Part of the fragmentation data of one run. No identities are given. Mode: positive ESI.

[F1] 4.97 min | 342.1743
342.174	100
235.116	40
324.163	28
287.161	21
175.146	20
122.026	20
160.042	18
253.121	17
181.087	17
196.123	17
307.196	17
123.047	16
134.064	16
149.134	16
192.181	16
325.207	16
95.047	15
230.123	15
289.187	15
83.087	14
168.179	14
298.160	14
204.107	13
243.140	13
258.156	13
273.185	13
300.193	13
119.084	13
132.078	13
137.004	12
317.980	12
324.203	12
219.177	12
155.020	12
159.120	12
193.094	12

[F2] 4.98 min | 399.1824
319.225	100
399.182	86
301.213	78
317.207	45
381.315	44
160.044	25
202.121	25
320.227	25
397.183	24
397.229	22
109.067	21
139.077	20
227.104	20
235.131	18
211.150	18
189.097	17
311.184	17
393.098	17
257.195	16
380.209	16
125.136	15
259.165	15
102.057	14
321.203	14
165.096	14
175.153	14
214.138	14
217.157	14
243.149	14
184.054	14
257.140	14
132.094	13
164.036	13
127.113	13
145.103	12
181.163	12

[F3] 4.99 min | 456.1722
433.155	100
351.184	100
451.170	83
390.225	68
369.192	63
333.177	53
454.225	52
160.041	36
434.157	36
352.188	34
247.083	33
269.103	26
415.144	21
161.045	19
323.188	18
229.072	17
271.124	17
285.102	16
305.182	16
197.053	14
119.084	14
217.082	14
335.180	13
303.202	13
267.099	13
161.081	12
353.194	12
287.120	12
171.034	12
235.131	12
334.180	12
452.178	12
239.106	11
453.247	11
117.072	11
199.156	11

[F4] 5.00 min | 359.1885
359.190	100
277.215	55
135.119	39
339.214	16
133.103	16
79.054	15
147.123	14
160.042	13
131.089	12
278.220	11
107.088	10
121.105	9
357.199	9
161.129	9
324.139	9
179.138	8
213.098	8
230.088	8
151.114	8
93.067	8
123.080	8
249.216	8
81.071	8
161.045	8
109.103	8
155.104	8
167.066	8
150.142	7
345.208	7
217.160	7
243.099	7
95.083	7
130.052	7
167.144	7
132.088	7
147.099	7

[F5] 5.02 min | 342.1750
342.174	100
323.185	27
237.130	23
95.087	22
121.101	22
261.190	20
163.151	17
299.117	16
135.115	15
119.050	13
163.112	13
229.165	13
253.096	13
133.101	13
246.147	13
307.184	12
122.027	12
223.172	12
325.125	11
325.199	11
125.095	10
150.021	10
198.024	10
233.177	10
305.209	10
174.056	10
185.109	10
199.145	10
228.152	10
298.078	10
132.089	9
243.178	9
340.250	9
98.034	9
161.130	9
195.098	9

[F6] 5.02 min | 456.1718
433.155	100
351.182	78
451.167	61
454.232	59
333.173	47
362.238	29
369.201	26
452.165	26
229.075	26
247.084	25
435.144	19
315.164	19
381.316	18
189.028	17
437.258	16
391.236	15
287.109	15
453.253	15
352.190	14
211.029	14
390.235	14
99.078	13
421.246	12
269.102	11
131.085	11
441.247	11
438.209	11
439.253	11
160.044	10
453.150	10
454.310	10
172.039	10
205.127	10
189.166	10
199.069	10
201.065	10

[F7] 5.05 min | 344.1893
344.187	100
342.174	23
122.025	23
195.176	20
203.112	17
327.170	16
118.072	16
81.072	15
325.197	14
289.182	13
149.134	12
222.182	12
223.167	12
237.127	12
191.110	11
220.167	11
95.086	11
342.253	11
111.081	10
119.092	10
225.167	10
271.170	10
227.101	10
136.128	9
278.155	9
327.123	9
139.090	9
135.116	8
210.070	8
121.101	8
163.150	8
253.130	8
125.102	7
342.206	7
187.113	7
301.132	7

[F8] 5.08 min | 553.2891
553.295	100
551.333	36
551.280	15
160.043	12
426.320	10
550.312	10
159.078	9
117.072	8
551.386	7
518.319	7
550.993	7
395.292	6
205.120	6
536.299	6
173.130	6
538.182	5
114.057	5
85.028	5
279.232	5
492.233	5
521.310	5
171.085	4
536.206	4
550.226	4
184.074	4
300.814	4
331.179	4
535.313	4
207.110	4
247.166	4
183.122	4
212.148	4
429.306	4
161.092	4
215.145	4
551.224	4

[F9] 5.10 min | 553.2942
553.294	100
551.331	41
86.094	17
551.282	16
161.090	15
550.299	14
160.043	13
299.153	11
159.078	10
347.127	9
344.141	9
426.324	9
173.129	8
381.208	8
393.274	8
498.298	8
502.324	8
550.988	8
287.055	8
431.233	8
500.279	8
550.224	7
149.093	7
127.056	7
130.082	7
136.075	7
293.199	7
351.188	7
534.337	7
457.332	7
430.303	6
439.824	6
520.301	6
521.315	6
543.800	6
259.102	6

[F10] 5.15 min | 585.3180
585.319	100
148.003	27
526.244	14
401.233	13
424.210	9
583.305	6
316.222	6
317.227	5
144.101	5
583.266	4
582.312	4
120.083	4
508.229	3
505.284	3
471.307	3
442.219	3
537.239	3
331.128	3
457.243	3
355.267	3
129.045	3
528.241	3
313.162	3
433.263	3
448.233	3
560.893	3
213.122	2
125.066	2
321.151	2
548.218	2
199.187	2
411.306	2
489.274	2
198.109	2
386.198	2
195.100	2

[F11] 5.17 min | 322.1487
220.080	100
301.147	50
310.147	32
228.132	19
271.848	17
201.095	15
221.086	15
278.152	15
95.052	14
277.224	14
108.098	14
193.098	14
107.078	14
205.057	14
123.053	13
161.136	13
161.037	12
278.186	12
280.087	12
229.081	12
126.023	11
179.962	11
181.982	11
161.095	11
162.136	11
214.081	11
107.048	10
190.963	10
243.178	10
285.992	10
320.185	10
144.068	10
219.130	10
301.184	10
80.043	10
83.085	10

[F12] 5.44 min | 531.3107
531.305	100
160.043	21
529.283	18
130.051	17
471.246	15
529.356	14
155.087	13
245.189	12
249.104	12
499.295	12
370.175	12
482.727	12
84.042	12
201.131	12
122.026	11
208.106	11
355.174	11
523.789	11
441.695	10
528.299	10
283.353	10
97.102	10
183.070	10
443.198	10
126.026	10
240.816	10
129.105	9
225.184	9
464.213	9
162.045	9
189.172	9
336.142	9
413.309	9
528.359	9
86.096	8
109.065	8

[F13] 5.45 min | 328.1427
328.140	100
298.135	51
268.118	17
238.111	16
209.107	8
239.121	8
200.081	7
163.110	6
155.087	5
282.143	5
245.120	5
246.140	5
208.098	4
105.034	4
105.100	4
238.975	4
243.140	4
289.128	4
215.104	4
135.082	4
306.095	4
155.062	4
222.182	4
194.086	3
259.116	3
273.124	3
275.126	3
213.063	3
294.166	3
326.168	3
139.022	3
217.087	3
240.093	3
258.149	3
291.193	3
158.205	3

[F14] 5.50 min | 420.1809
420.182	100
217.159	40
400.218	18
257.154	16
218.162	11
126.020	9
297.251	9
122.028	9
186.017	9
189.110	7
137.099	7
153.128	7
279.227	7
304.168	7
263.235	7
401.242	7
275.202	6
400.252	6
123.120	6
402.267	6
129.096	5
183.113	5
179.145	5
418.261	5
149.130	5
417.419	4
127.066	4
235.172	4
382.198	4
145.070	4
215.075	4
233.193	4
282.171	4
305.242	4
97.099	4
163.141	4

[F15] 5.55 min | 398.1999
235.171	100
217.158	70
195.138	7
218.164	7
120.082	6
361.239	6
381.254	6
363.253	6
194.079	6
199.121	5
257.206	5
213.127	5
322.024	5
223.105	5
139.077	5
213.147	5
115.054	4
381.710	4
214.057	4
291.188	4
236.174	4
343.166	4
137.043	4
182.117	4
281.212	4
86.097	4
341.177	4
93.064	4
121.100	4
144.101	4
243.096	4
276.159	4
349.075	4
393.198	4
382.320	4
388.149	4

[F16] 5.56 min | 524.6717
160.042	100
524.669	46
333.092	40
106.064	22
114.038	19
259.073	16
201.063	13
241.060	11
161.046	10
334.099	9
173.071	8
506.333	8
162.039	7
208.106	7
87.026	7
163.092	6
120.082	6
335.088	6
289.105	5
75.027	5
350.119	5
411.290	5
174.054	4
393.286	4
503.341	4
160.109	4
486.333	4
125.072	4
381.159	4
507.298	4
171.114	4
244.069	4
336.133	4
382.162	4
412.295	4
425.297	4

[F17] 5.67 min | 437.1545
160.043	100
437.155	36
333.081	18
416.341	17
435.173	17
173.070	16
435.276	13
147.090	12
191.082	11
353.199	11
197.103	10
336.656	10
161.094	10
227.170	10
201.070	10
382.178	10
207.212	9
195.139	9
133.100	9
435.231	9
199.994	8
408.180	8
434.259	8
146.058	8
214.155	8
158.069	7
187.104	7
121.101	7
370.245	7
417.266	7
150.129	7
157.076	7
162.095	7
189.163	7
211.104	7
99.081	7

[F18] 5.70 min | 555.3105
555.309	100
333.207	11
130.087	6
455.311	6
131.071	5
203.180	4
85.027	4
553.306	4
378.265	4
456.323	3
161.132	3
334.215	3
392.191	3
183.064	3
157.053	3
189.170	3
164.037	2
151.075	2
147.119	2
507.226	2
303.229	2
536.290	2
482.448	2
552.293	2
121.099	2
122.025	2
336.215	2
173.133	2
379.245	2
454.293	2
97.065	1
162.020	1
261.146	1
439.177	1
536.224	1
539.452	1

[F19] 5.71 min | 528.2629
197.083	100
413.303	77
397.309	36
198.087	34
160.044	32
415.316	16
525.319	16
163.110	13
270.205	13
393.278	13
414.313	12
528.267	12
254.201	11
143.083	10
115.057	10
213.065	10
303.196	9
119.085	9
287.202	9
414.288	9
333.086	9
137.095	9
145.101	9
446.165	8
526.332	8
126.020	8
133.100	8
159.121	8
510.783	8
285.187	8
196.129	8
344.184	8
185.133	8
420.262	8
166.091	7
207.170	7

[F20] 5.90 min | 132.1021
86.097	100
132.103	79
111.019	10
90.945	7
86.073	5

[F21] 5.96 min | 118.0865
118.085	100
118.187	14
116.971	11

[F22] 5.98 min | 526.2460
197.082	100
526.248	31
198.084	22
160.045	20
506.336	16
508.249	11
189.091	10
109.101	10
181.986	10
330.166	10
401.225	10
221.119	9
234.092	9
279.169	9
161.095	8
274.121	8
220.126	8
193.163	7
200.082	7
357.189	7
433.010	7
512.234	7
227.133	7
239.171	7
241.199	7
244.112	7
524.194	7
146.072	6
191.109	6
409.282	6
473.061	6
120.082	6
151.114	6
126.024	6
185.137	6
477.203	6

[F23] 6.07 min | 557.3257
557.321	100
85.027	17
335.224	15
555.296	12
187.110	8
203.118	8
144.103	8
541.305	7
533.673	6
536.372	6
127.074	6
464.146	6
153.094	6
164.114	6
428.263	6
203.141	5
381.278	5
302.124	5
345.169	5
226.081	5
453.179	5
86.097	5
217.090	5
539.329	5
159.082	5
165.093	5
184.071	5
211.075	5
145.097	4
151.079	4
213.124	4
366.321	4
554.330	4
148.098	4
229.081	4
380.313	4

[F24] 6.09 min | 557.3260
557.323	100
144.101	11
555.294	10
110.071	7
335.211	7
396.308	6
274.112	6
147.120	6
441.326	5
243.111	5
95.085	5
209.155	5
253.155	5
518.204	5
304.152	5
316.191	5
130.088	5
547.412	5
135.121	4
262.111	4
407.318	4
85.026	4
167.089	4
391.229	4
441.163	4
523.203	4
347.149	4
164.145	4
201.089	4
283.204	4
284.132	4
479.233	4
517.266	4
80.051	4
194.053	4
265.078	4

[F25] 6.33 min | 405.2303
359.189	100
277.214	53
360.202	27
240.098	19
403.218	17
405.225	17
155.105	16
173.119	16
281.136	16
195.143	15
163.157	14
403.272	11
361.182	11
137.132	11
165.134	11
221.103	10
231.136	10
365.696	10
99.081	10
219.168	10
339.223	10
174.142	10
389.277	10
106.852	9
135.081	9
137.093	9
145.056	9
252.236	9
97.098	9
308.669	9
203.141	8
243.054	8
249.154	8
324.879	8
317.252	8
322.134	8

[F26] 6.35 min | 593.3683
462.268	100
417.334	87
480.288	52
337.257	38
399.333	32
575.369	28
463.271	27
381.319	23
591.342	23
590.326	22
400.333	21
498.287	20
480.258	18
189.126	18
557.357	18
500.206	17
161.133	17
199.146	17
183.117	16
418.331	16
469.282	16
177.128	15
413.190	15
463.755	14
590.082	14
208.061	14
391.787	14
486.746	14
487.260	14
299.170	13
357.287	13
568.243	13
367.256	12
218.197	12
170.065	12
539.364	12

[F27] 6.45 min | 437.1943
437.191	100
421.282	10
390.106	9
418.300	9
133.106	8
265.185	8
415.012	8
203.160	7
287.162	7
96.038	7
258.099	7
143.083	7
235.154	7
331.206	7
394.264	7
130.047	7
133.967	7
162.124	7
195.043	7
357.180	7
435.303	7
112.996	6
116.068	6
244.094	6
389.697	6
164.036	6
187.059	6
223.039	6
273.134	6
302.044	6
303.191	6
167.154	6
184.076	6
291.170	6
357.140	6
165.083	5

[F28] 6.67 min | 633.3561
633.357	100
144.103	5
183.062	5
85.027	5
119.087	4
554.231	4
631.309	4
205.168	4
130.086	4
628.070	4
305.166	4
318.299	4
155.084	4
537.879	4
141.090	4
536.227	4
411.250	3
442.303	3
631.368	3
497.736	3
443.704	3
510.341	3
539.369	3
181.146	3
507.529	3
120.080	3
555.013	3
574.684	3
592.722	3
326.117	3
502.276	3
113.094	3
121.066	3
242.135	3
341.175	3
253.163	3

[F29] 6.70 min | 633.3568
633.353	100
330.170	13
536.234	10
631.332	9
302.178	8
459.349	7
86.091	7
85.028	6
589.266	6
620.440	6
122.028	6
200.134	6
489.238	5
91.049	5
555.274	5
630.427	5
130.088	5
379.466	5
320.148	5
617.396	5
237.167	4
622.905	4
108.915	4
121.068	4
157.134	4
165.066	4
439.743	4
581.278	4
631.795	4
454.242	4
563.383	4
630.360	4
146.068	4
313.242	4
492.149	4
537.214	4

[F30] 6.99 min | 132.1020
86.096	100
132.100	75
87.098	8
124.027	6
111.059	3

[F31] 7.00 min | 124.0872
124.086	100
115.962	73
84.958	68
78.035	59

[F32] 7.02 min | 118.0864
118.086	100
117.926	17
116.973	10
117.956	9
117.975	5

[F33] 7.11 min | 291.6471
240.102	100
198.967	35
125.002	20
180.960	18
254.116	18
241.108	17
208.822	16
139.007	16
162.952	16
172.952	15
184.075	15
124.119	14
129.944	14
185.012	14
185.129	14
112.994	13
163.041	13
167.002	13
246.996	13
110.977	13
228.963	13
86.098	12
158.035	12
177.129	12
182.024	12
249.109	12
263.012	12

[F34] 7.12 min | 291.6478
240.103	100
184.073	87
172.952	35
125.001	34
216.978	22
198.969	22
192.005	18
136.997	17
180.961	17
179.025	16
81.068	15
210.972	15
183.069	14
242.099	14
185.074	14
213.022	14
120.019	13
251.100	13
108.094	13
96.090	12
126.005	12
186.031	12
158.933	12
210.074	12
283.141	12
118.921	11
86.095	11
146.029	11
247.070	11
283.740	11
188.982	10
213.961	10
247.205	10
148.000	9
241.063	9
276.184	9

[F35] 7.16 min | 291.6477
162.946	100
240.097	93
184.068	90
261.091	87
154.948	54
262.132	46
151.111	43
190.998	38
281.156	38
247.086	37
96.089	35
207.954	35
216.977	35
227.057	35
104.099	32
159.021	31
181.037	31
259.102	31
243.178	29
136.933	28
273.076	26

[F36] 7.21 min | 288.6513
240.104	100
184.081	92
214.934	80
247.239	59
146.994	52
285.105	52
125.005	51
281.086	48
260.963	45
206.925	44
278.133	44
104.105	43
95.087	41
269.192	41
148.982	40
211.968	40
256.011	40
235.089	39
258.113	39
147.063	37
170.912	37
180.012	37
270.014	37
79.053	36
162.949	35
255.994	35
281.227	35
123.121	33
227.141	33
241.097	33
181.027	31
181.054	31
192.994	31

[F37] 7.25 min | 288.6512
184.077	100
240.097	81
180.959	51
154.939	47
214.943	38
112.990	35
86.095	34
172.953	29
279.131	27
241.109	25
81.901	24
118.920	24
274.141	24
185.073	23
181.994	22
104.105	22
162.996	22
194.932	22
262.115	22
165.077	21
276.136	21
181.003	19
225.119	19
256.092	19
287.130	19
131.003	18

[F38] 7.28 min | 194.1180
194.115	100
135.046	29
168.075	10
175.022	9
164.981	7
164.892	4

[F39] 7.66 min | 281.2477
281.248	100
269.146	79
190.963	72
83.084	65
279.233	57
81.069	53
152.149	50
151.042	47
111.081	46
239.122	46
151.148	42
141.095	40
176.151	39
180.149	39
229.125	39
250.157	38
111.115	36
115.076	35
179.181	35
219.211	35
97.064	33
107.072	33
197.157	33
250.946	33
265.770	33
85.101	32
95.085	32
167.023	31
184.070	31
210.924	31

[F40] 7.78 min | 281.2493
136.933	100
240.097	92
112.984	72
184.072	60
212.909	60
86.094	58
183.070	57
190.027	57
211.153	57
216.974	57
135.925	55
104.109	53
207.167	53
166.070	49
222.099	49
224.104	49
188.923	45
246.204	45
265.111	42
83.085	40
263.240	38
131.006	36
198.967	36
260.143	36
192.957	34
228.978	34
192.914	32
172.958	30

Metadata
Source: Mus musculus
Mass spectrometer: maXis
Preparation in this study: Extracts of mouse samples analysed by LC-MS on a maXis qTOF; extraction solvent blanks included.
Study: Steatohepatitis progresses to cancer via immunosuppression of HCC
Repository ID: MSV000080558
